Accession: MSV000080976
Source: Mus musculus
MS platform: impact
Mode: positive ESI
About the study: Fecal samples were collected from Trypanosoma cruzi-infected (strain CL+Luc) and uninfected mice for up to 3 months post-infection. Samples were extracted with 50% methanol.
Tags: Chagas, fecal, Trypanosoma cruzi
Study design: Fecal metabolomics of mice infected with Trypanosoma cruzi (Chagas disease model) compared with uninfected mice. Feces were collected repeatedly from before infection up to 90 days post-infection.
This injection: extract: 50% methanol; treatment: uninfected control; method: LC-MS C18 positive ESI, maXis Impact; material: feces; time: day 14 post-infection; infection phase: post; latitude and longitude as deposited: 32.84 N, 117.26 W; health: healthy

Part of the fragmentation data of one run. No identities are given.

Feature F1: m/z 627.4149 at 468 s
87.049 38
99.086 23
103.043 48
108.090 27
117.095 88
147.066 21
157.128 60
175.137 100
233.178 26
303.147 25
331.210 23
361.180 27
419.226 42
477.265 24
535.310 28
593.348 26
598.400 42
598.903 45

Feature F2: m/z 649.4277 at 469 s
115.079 40
117.095 90
175.136 81
196.132 45
214.147 39
233.178 36
347.169 29
389.248 31
447.292 30
463.252 36
471.387 100
472.385 36
579.336 37
620.406 75
620.922 36
637.385 30
646.466 28
647.411 44

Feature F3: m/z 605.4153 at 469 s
87.048 35
99.084 22
103.043 18
108.090 32
115.079 13
117.095 34
137.109 8
157.128 12
165.095 100
175.137 31
233.178 13
317.158 7
431.384 12
433.239 8
491.284 7
549.321 7
576.386 19
603.416 8

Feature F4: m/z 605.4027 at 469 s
87.049 18
99.085 10
103.043 13
108.090 16
117.095 33
137.112 9
157.126 13
165.094 100
166.098 11
175.136 13
233.181 15
375.205 11
433.244 12
491.289 7
549.335 7
576.387 14
576.889 8
603.424 7

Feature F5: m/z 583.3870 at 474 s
87.049 27
99.085 22
108.089 28
117.060 21
117.094 73
121.107 18
131.075 35
233.175 20
255.158 23
331.194 19
389.226 28
447.251 24
505.304 26
547.347 18
554.373 100
554.874 46
555.381 38
563.376 20

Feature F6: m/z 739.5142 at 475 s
86.101 73
108.091 8
116.075 49
117.093 11
120.085 55
175.137 10
233.168 25
261.162 19
263.142 94
264.146 14
346.277 16
364.286 17
459.359 89
460.363 30
477.371 14
624.437 8
737.487 100
737.989 77

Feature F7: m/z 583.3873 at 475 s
117.059 21
117.096 40
131.082 18
175.136 36
233.183 16
301.156 27
389.219 32
505.299 22
554.380 100
554.878 61
555.367 16
563.347 17
564.345 16

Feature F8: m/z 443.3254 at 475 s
81.076 4
95.090 9
109.107 5
121.105 4
123.121 7
133.103 4
147.119 4
149.139 5
151.080 100
152.082 5
163.078 4
165.096 17
177.093 6
191.109 38
192.113 6
205.125 18
206.127 4
443.325 4

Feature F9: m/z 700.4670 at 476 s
79.069 27
87.046 29
99.085 29
101.100 19
103.043 51
108.090 56
115.079 34
117.095 100
118.098 20
133.089 25
175.136 66
177.115 19
233.179 54
333.151 23
664.440 24
671.458 29
671.948 27
681.405 20

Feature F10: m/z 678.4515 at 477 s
59.055 18
87.049 51
99.084 39
101.101 26
103.043 23
108.090 46
115.080 35
117.095 100
131.076 19
133.088 18
157.127 28
175.136 46
233.180 32
642.425 44
642.937 22
643.422 19
675.477 18
676.412 47

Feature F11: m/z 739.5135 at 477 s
86.100 5
87.048 2
99.085 3
108.090 4
116.075 4
117.094 5
120.085 3
157.126 3
175.136 5
233.173 2
261.162 2
263.140 5
459.359 7
460.363 3
737.485 100
737.987 73

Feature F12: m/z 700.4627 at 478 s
89.066 24
99.084 32
103.043 44
108.091 59
115.080 24
117.094 100
131.075 25
157.127 42
175.136 96
186.127 27
233.178 45
389.253 28
449.235 32
565.320 28
623.360 25
671.448 40
671.954 36
681.401 34

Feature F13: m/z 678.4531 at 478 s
87.048 63
99.085 30
103.043 27
108.089 41
115.079 41
117.095 100
133.090 23
137.113 19
157.127 47
175.136 75
186.127 29
233.177 53
313.200 17
405.204 21
521.288 18
637.378 25
649.430 45
676.412 23

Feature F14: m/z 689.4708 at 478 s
87.049 27
99.084 45
103.043 75
115.079 36
117.095 100
157.125 39
175.135 78
233.177 31
333.154 36
391.193 78
449.237 59
507.273 47
565.322 38
623.358 61
681.406 55
686.431 70
686.928 33
687.427 25

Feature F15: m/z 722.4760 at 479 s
87.048 18
89.063 16
99.084 20
100.089 14
103.042 16
115.077 19
117.094 100
118.099 13
131.072 14
157.108 20
157.127 19
175.137 51
233.180 17
313.198 14
377.176 19
389.252 17
447.292 20
645.468 19

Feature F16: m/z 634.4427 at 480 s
87.049 56
99.084 44
103.044 26
108.090 94
115.079 42
117.095 93
137.110 39
157.126 95
175.136 100
177.118 17
233.177 48
291.217 17
337.237 16
433.244 20
491.283 22
605.409 31
605.913 33
631.415 26

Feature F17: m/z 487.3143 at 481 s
95.090 12
123.120 10
135.117 6
147.119 7
151.079 8
154.068 9
169.088 6
175.149 8
181.092 8
187.081 6
195.106 8
197.084 100
198.087 19
203.112 7
231.107 19
237.113 6
251.133 7
484.382 10

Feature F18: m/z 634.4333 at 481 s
59.055 20
87.048 69
99.085 35
103.042 45
108.090 95
115.079 40
117.095 100
137.109 40
157.124 42
175.136 68
233.175 27
375.201 34
389.251 29
433.240 23
447.291 19
605.406 49
605.905 19
631.448 32

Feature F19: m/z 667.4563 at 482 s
99.086 60
103.042 58
117.095 89
131.074 46
133.089 45
175.136 74
347.167 52
405.209 59
463.252 90
464.254 38
521.299 65
579.337 91
634.410 73
635.421 41
637.375 91
663.920 53
664.416 97
665.496 100

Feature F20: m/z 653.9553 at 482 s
99.084 52
103.043 53
108.089 74
115.080 59
117.095 100
157.126 80
175.136 77
233.177 55
361.191 51
419.225 58
447.299 36
535.310 51
593.353 48
627.420 49
627.926 68
650.436 91
650.943 63
651.409 55

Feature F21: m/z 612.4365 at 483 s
87.049 100
99.084 32
103.044 25
108.090 65
115.080 33
117.095 72
157.127 73
158.132 19
166.131 26
175.135 80
233.176 22
389.215 19
552.027 21
552.384 16
576.385 27
583.399 23
609.339 33
610.348 20

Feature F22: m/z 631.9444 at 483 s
79.072 25
87.050 68
99.084 25
103.044 38
108.089 40
115.078 27
117.095 67
175.133 33
375.203 36
433.243 30
491.282 42
605.411 76
605.907 33
607.365 34
627.936 29
628.419 100
628.926 36
629.398 39

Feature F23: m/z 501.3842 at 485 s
109.105 23
499.286 28
499.354 100

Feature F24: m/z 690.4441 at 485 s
87.047 36
99.084 32
117.097 56
131.073 96
175.136 33
623.359 33
630.410 34
656.429 73
656.928 40
657.407 43
681.401 37
686.451 62
686.944 97
687.453 100

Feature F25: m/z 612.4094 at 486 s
109.105 23
117.062 25
117.094 55
157.106 18
157.128 19
175.135 52
255.158 16
279.231 28
351.174 20
389.217 27
389.258 21
447.264 27
505.297 19
583.396 100
583.897 53
584.400 19
609.341 52
610.350 20

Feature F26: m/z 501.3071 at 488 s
481.331 2
499.340 100

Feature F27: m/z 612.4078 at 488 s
99.086 25
108.089 42
117.096 49
132.105 25
140.074 25
175.136 41
279.235 30
331.170 27
334.162 37
335.175 39
389.220 38
485.357 38
505.296 35
583.393 45
584.384 27
609.338 100
610.344 30
610.394 30

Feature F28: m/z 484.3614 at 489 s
109.106 3
217.156 3
321.279 100
322.281 30
323.284 3
481.255 10
481.295 5
481.366 31
482.258 6
482.367 21

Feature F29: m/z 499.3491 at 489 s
177.088 17
481.331 35
482.326 15
483.339 25
496.351 15
497.328 100
497.361 88

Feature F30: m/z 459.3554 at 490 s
95.090 7
121.103 5
135.120 4
137.101 5
149.100 7
149.137 6
151.077 5
163.115 4
165.095 100
166.098 12
177.093 8
191.110 10
197.084 5
203.112 7
205.125 14
231.141 5
441.342 7
457.350 18

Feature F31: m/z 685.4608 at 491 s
59.056 25
87.048 57
99.085 47
103.042 46
108.090 85
115.080 58
117.095 100
157.108 19
157.125 43
166.132 19
175.136 87
186.125 29
233.178 42
389.251 24
419.226 20
593.349 33
656.441 29
656.943 29

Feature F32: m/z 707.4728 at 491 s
87.047 34
99.084 33
103.041 23
108.091 35
115.079 21
117.095 100
137.109 37
157.108 22
157.126 38
175.136 87
184.077 19
233.178 41
331.210 20
447.299 20
579.336 19
678.452 25
678.962 20
695.422 34

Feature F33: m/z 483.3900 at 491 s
321.280 16
322.277 7
331.266 7
399.325 14
465.364 5
480.317 16
481.254 21
481.364 100

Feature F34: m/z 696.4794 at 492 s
87.048 38
103.043 34
108.090 49
117.095 100
157.108 35
175.137 85
191.096 32
233.175 48
255.162 30
347.172 45
405.209 59
463.252 57
521.290 37
579.338 57
637.376 77
693.433 52
693.482 42
693.929 39

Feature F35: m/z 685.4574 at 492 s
87.049 59
99.084 45
103.044 35
108.092 43
115.080 32
117.095 100
137.112 28
157.126 36
175.137 72
233.181 34
389.252 49
419.225 36
447.293 40
477.268 31
505.341 30
651.391 30
656.445 55
656.945 33

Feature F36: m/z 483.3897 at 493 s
187.040 15
321.279 100
322.283 31
453.371 41
480.309 17
481.322 30
481.364 97

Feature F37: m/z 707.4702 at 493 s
87.049 28
99.085 50
108.092 27
115.079 30
117.095 100
131.075 30
137.110 28
157.125 36
175.136 65
186.127 29
233.177 39
313.204 31
389.248 31
405.216 28
447.305 30
704.117 31
704.447 27
705.444 31

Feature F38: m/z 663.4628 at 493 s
87.048 28
99.084 34
101.100 18
103.044 50
108.091 45
115.081 42
117.096 100
137.113 26
157.126 42
166.133 17
175.135 55
186.130 20
233.178 31
375.204 17
433.240 21
634.426 45
634.935 18
661.464 48

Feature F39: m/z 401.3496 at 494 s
95.090 9
97.069 64
109.069 100
109.105 7
110.072 9
121.106 9
123.085 16
133.105 8
135.121 11
147.121 10
149.136 7
159.121 8
161.137 8
177.132 9
299.241 13
365.324 8
383.334 25
401.345 32

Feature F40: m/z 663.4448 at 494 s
87.049 29
99.086 35
101.099 19
103.044 39
108.090 47
115.079 30
117.095 100
137.110 26
157.127 46
175.136 77
186.127 28
233.179 42
375.201 29
389.253 27
607.369 21
634.427 41
660.441 19
661.469 64

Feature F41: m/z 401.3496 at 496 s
95.090 8
97.069 60
107.090 7
109.069 100
109.105 7
110.072 8
121.105 9
123.085 17
133.105 8
135.121 9
147.121 8
149.136 8
159.120 7
177.131 8
299.239 13
365.323 7
383.332 19
401.344 24

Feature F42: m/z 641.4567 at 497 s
86.101 29
87.048 53
108.092 68
115.078 32
117.059 36
117.095 100
157.126 52
175.137 71
233.175 33
389.218 28
542.252 31
581.385 29
581.720 59
582.040 29
582.387 52
612.413 83
612.916 77
613.425 35

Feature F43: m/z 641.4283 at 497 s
87.049 87
99.085 37
117.095 77
175.136 95
233.179 46
313.205 43
332.097 38
389.218 51
419.260 50
447.255 42
563.342 42
581.376 44
581.717 40
582.055 51
586.725 40
612.415 100
612.913 81
613.410 43

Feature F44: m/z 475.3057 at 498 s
249.078 7
251.050 76
252.052 13
307.112 100
308.114 28
309.116 4
363.175 86
364.180 19
419.236 5
420.234 5
472.335 3

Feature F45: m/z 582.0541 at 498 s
117.094 100
131.075 49
175.138 100
313.204 42
314.198 37
331.203 37
403.236 49
447.298 78
484.294 53
505.339 47
571.376 33
580.040 59
580.344 32

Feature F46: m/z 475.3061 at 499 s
147.119 4
251.050 63
252.054 8
307.052 5
307.112 88
308.114 18
363.175 100
364.175 22
419.236 7
420.242 7
472.330 8
473.337 4

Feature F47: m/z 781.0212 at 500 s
87.049 23
99.086 29
103.043 36
108.090 60
115.080 21
117.095 100
133.089 25
137.113 21
157.127 33
175.137 95
186.127 35
215.147 21
233.179 29
377.180 22
389.257 37
447.293 22
725.432 40
779.507 21

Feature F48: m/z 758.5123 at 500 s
87.049 43
99.084 37
103.043 28
108.091 96
115.080 34
117.094 96
133.088 22
137.112 42
157.126 78
175.135 100
186.125 31
233.179 62
291.220 29
313.202 25
391.195 20
565.325 30
681.401 26
729.982 22

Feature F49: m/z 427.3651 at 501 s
83.090 3
95.090 3
137.100 7
149.099 16
163.115 9
165.095 100
166.098 10
175.115 5
177.094 13
177.130 3
187.115 3
189.094 3
191.110 11
203.110 8
205.125 11
217.125 3
219.141 6
231.142 3

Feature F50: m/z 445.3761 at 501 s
121.104 5
137.100 5
149.099 19
163.116 11
165.094 100
166.097 18
177.094 16
189.093 6
191.113 13
203.110 15
203.147 6
205.126 20
206.128 6
217.125 7
221.047 5
231.139 11
399.333 5
427.361 13

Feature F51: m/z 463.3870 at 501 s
139.079 3
149.099 10
163.116 9
165.094 100
166.098 13
175.115 4
177.095 16
189.094 4
191.110 11
203.111 9
203.147 4
205.125 19
206.127 3
219.143 6
231.140 8
289.219 4
427.359 20
428.364 7

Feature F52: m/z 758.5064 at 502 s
87.049 20
99.087 19
108.091 54
115.079 16
117.095 100
157.108 27
157.124 33
175.136 55
186.128 35
215.148 16
233.178 46
313.198 16
331.218 14
389.251 22
447.292 19
623.365 20
729.987 21
739.439 16

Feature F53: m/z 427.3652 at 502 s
83.091 7
95.091 5
109.105 6
119.089 4
137.100 6
149.101 16
163.115 8
165.095 100
166.097 13
175.115 6
177.094 16
189.095 4
191.110 16
203.111 7
203.145 5
205.126 18
219.138 7
231.140 4

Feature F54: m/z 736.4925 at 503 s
87.049 38
99.085 50
103.044 34
108.089 35
117.095 100
157.107 35
157.125 50
175.137 87
186.127 43
233.177 39
313.199 29
347.171 31
389.250 37
438.291 24
505.334 25
563.377 25
579.335 21
707.478 22

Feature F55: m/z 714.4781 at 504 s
87.048 27
99.084 25
103.043 22
108.090 37
115.078 24
117.095 100
157.127 45
175.136 59
186.128 21
233.178 25
313.198 20
389.253 24
419.227 24
447.290 24
477.266 19
593.353 21
651.389 25
685.461 26

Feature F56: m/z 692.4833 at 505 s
87.048 56
99.085 49
103.044 26
108.090 100
115.078 34
117.095 87
137.112 24
157.125 60
175.136 90
186.126 28
233.178 50
375.201 28
389.256 23
433.238 24
491.288 24
549.329 19
607.370 21
663.448 33

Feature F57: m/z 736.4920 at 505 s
87.049 24
115.080 41
117.095 100
133.089 45
157.109 34
175.137 73
186.128 19
233.176 42
313.203 26
351.230 18
389.247 41
405.212 19
435.255 21
438.290 18
447.293 32
505.337 35
551.338 22
695.420 21

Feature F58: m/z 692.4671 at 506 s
87.049 58
99.084 33
103.044 35
108.090 64
115.078 39
117.095 100
133.091 29
157.106 25
157.125 34
175.137 81
233.181 46
375.203 39
389.251 30
549.331 25
607.364 28
663.447 44
663.951 44
664.449 25

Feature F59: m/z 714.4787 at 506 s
87.049 18
103.043 31
115.079 26
117.095 100
131.073 23
157.107 34
175.136 67
306.286 28
331.210 17
361.185 18
389.254 38
419.232 18
505.331 23
563.380 17
593.354 18
651.391 23
685.464 17
685.966 35

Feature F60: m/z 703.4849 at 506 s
87.049 48
108.089 38
115.078 50
117.094 77
157.127 74
175.136 59
184.080 33
361.183 37
419.223 40
447.290 42
477.270 67
535.308 39
593.349 36
651.393 62
699.945 100
700.451 52
700.941 57
701.485 40

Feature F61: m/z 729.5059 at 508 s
87.049 15
108.089 21
115.081 24
117.097 37
131.073 21
137.112 12
157.131 18
166.130 14
175.135 30
233.176 25
291.220 13
306.282 100
307.286 26
389.255 14
391.235 11
447.295 13
505.330 11
692.448 12

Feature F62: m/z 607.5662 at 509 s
109.105 11
121.105 10
135.120 11
149.137 19
163.153 11
175.152 9
177.169 7
179.183 10
189.167 11
203.182 11
205.196 8
215.184 7
243.213 7
257.228 14
259.245 8
285.262 15
369.354 100
370.357 28

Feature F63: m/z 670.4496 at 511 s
117.096 3
132.105 1
133.089 2
157.107 1
157.127 1
175.137 1
331.176 1
389.217 2
389.256 2
447.262 1
447.297 1
505.296 1
505.330 1
563.342 1
610.408 2
641.438 3
641.938 3
670.440 100

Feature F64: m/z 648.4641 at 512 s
87.048 62
99.084 63
108.090 65
115.080 41
117.095 100
133.091 39
157.126 49
175.137 100
233.177 26
445.284 21
590.723 29
591.063 21
612.406 32
645.084 27
645.414 42
645.464 54
646.087 29
646.467 37

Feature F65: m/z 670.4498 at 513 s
87.050 27
117.059 25
117.095 100
157.106 23
157.128 44
175.135 43
233.177 44
389.217 30
389.248 40
447.257 35
505.299 41
505.335 25
610.075 90
610.409 43
641.442 80
641.934 26
651.437 29
668.742 23

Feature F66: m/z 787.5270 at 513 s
87.049 28
99.086 53
108.090 40
115.079 26
117.095 100
137.111 21
157.108 29
157.126 49
159.142 21
175.137 96
186.126 31
233.176 48
331.213 29
389.251 53
447.293 24
563.376 24
681.405 30
739.445 25

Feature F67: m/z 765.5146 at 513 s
87.049 28
99.085 26
103.043 23
108.090 33
115.079 40
117.095 99
157.125 48
166.133 17
175.136 100
186.126 32
233.177 40
347.173 17
371.245 16
389.255 22
521.291 23
637.380 22
695.413 19
753.470 18

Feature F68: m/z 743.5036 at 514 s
87.048 44
99.086 50
108.090 58
115.079 32
117.095 100
137.111 32
157.106 19
157.126 59
166.132 20
175.135 73
186.129 34
233.178 45
389.254 24
447.295 21
535.314 19
593.352 26
651.389 22
709.435 20

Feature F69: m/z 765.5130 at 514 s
87.049 32
99.086 27
103.044 25
108.091 24
115.079 21
117.096 100
157.111 24
157.125 24
175.137 60
184.076 21
186.127 20
233.178 39
389.252 27
447.290 20
637.381 17
695.421 24
736.500 25
753.455 21

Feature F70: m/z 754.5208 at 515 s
87.048 35
103.043 55
115.081 47
117.095 100
175.137 62
186.127 35
233.180 42
347.169 34
389.258 34
463.250 57
521.296 42
579.328 36
637.380 59
695.422 54
750.973 37
751.486 86
752.006 40
752.489 41

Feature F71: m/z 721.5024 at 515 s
79.071 15
87.049 50
99.085 19
103.043 16
108.090 64
115.079 41
117.095 100
137.110 34
157.126 59
166.132 28
175.137 72
176.140 17
233.177 48
389.255 13
665.410 15
718.119 19
718.454 29
718.794 16

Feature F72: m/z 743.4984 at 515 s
87.049 2
99.085 2
103.044 1
108.090 2
115.079 1
117.095 4
131.075 1
157.126 2
175.137 2
186.128 1
233.176 1
313.205 1
389.251 2
419.226 2
593.349 1
651.397 1
709.437 1
743.487 100

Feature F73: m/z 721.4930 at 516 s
87.049 68
99.085 37
103.043 41
108.091 64
115.079 72
117.095 100
137.111 29
157.126 60
175.137 98
186.127 40
233.177 51
375.198 38
389.253 35
505.340 27
549.326 29
718.121 29
718.454 41
718.792 37

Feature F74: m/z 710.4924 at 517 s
99.084 51
103.044 100
115.080 43
117.095 88
133.089 51
157.125 42
175.136 66
375.201 53
389.249 49
433.245 99
491.286 90
492.287 44
549.327 82
607.364 83
654.439 49
665.407 63
707.468 60
708.442 41
